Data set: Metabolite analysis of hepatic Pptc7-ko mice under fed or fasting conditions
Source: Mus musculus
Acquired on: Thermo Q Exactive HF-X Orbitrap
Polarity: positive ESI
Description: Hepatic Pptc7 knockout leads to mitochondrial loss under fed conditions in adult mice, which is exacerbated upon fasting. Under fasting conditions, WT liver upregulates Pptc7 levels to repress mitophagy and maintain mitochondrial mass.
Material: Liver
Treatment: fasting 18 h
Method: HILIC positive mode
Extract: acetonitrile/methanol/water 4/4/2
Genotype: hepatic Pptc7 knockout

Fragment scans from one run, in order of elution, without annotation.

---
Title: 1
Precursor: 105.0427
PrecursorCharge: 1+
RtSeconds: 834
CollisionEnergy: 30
mz_array: [60.0814, 61.0783, 61.0847]
intensity_array: [473, 305, 1000]

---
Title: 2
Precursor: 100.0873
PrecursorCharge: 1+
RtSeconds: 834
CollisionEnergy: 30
mz_array: [56.0502, 57.0454, 83.0609, 100.0873]
intensity_array: [96, 36, 1000, 697]

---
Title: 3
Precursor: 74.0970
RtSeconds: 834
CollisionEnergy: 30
mz_array: [56.0501, 57.0341, 57.0453, 74.0970]
intensity_array: [52, 27, 5, 1000]

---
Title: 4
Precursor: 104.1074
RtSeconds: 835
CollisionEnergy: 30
mz_array: [58.0658, 59.0736, 60.0815, 104.1074]
intensity_array: [49, 6, 234, 1000]

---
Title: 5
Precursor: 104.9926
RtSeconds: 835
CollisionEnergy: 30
mz_array: [60.0814, 61.0848, 62.8967, 79.0523, 82.9996, 93.0488, 94.8965]
intensity_array: [696, 1000, 193, 205, 208, 234, 194]

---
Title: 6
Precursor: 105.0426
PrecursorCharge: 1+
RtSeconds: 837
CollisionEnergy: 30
mz_array: [58.0660, 60.0814, 61.0847, 85.8908]
intensity_array: [345, 686, 1000, 396]

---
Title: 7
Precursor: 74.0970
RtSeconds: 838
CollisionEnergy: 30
mz_array: [56.0502, 57.0342, 57.0455, 74.0971]
intensity_array: [52, 24, 6, 1000]

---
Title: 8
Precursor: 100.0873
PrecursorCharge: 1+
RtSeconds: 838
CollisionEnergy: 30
mz_array: [56.0502, 57.0454, 83.0609, 100.0873]
intensity_array: [98, 34, 1000, 667]

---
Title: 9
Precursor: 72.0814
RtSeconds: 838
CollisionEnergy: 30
mz_array: [53.0393, 55.0549, 56.0502, 57.0580, 70.0658, 72.0814]
intensity_array: [9, 279, 13, 83, 13, 1000]

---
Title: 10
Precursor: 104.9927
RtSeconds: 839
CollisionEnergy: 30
mz_array: [60.0815, 61.0848, 62.0625, 63.9289, 79.0545]
intensity_array: [423, 1000, 268, 287, 446]

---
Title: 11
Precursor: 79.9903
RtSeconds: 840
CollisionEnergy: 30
mz_array: [53.0393, 69.0207, 70.0023]
intensity_array: [1000, 295, 288]

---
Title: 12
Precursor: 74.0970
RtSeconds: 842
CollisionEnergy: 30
mz_array: [56.0501, 57.0341, 74.0970]
intensity_array: [49, 20, 1000]
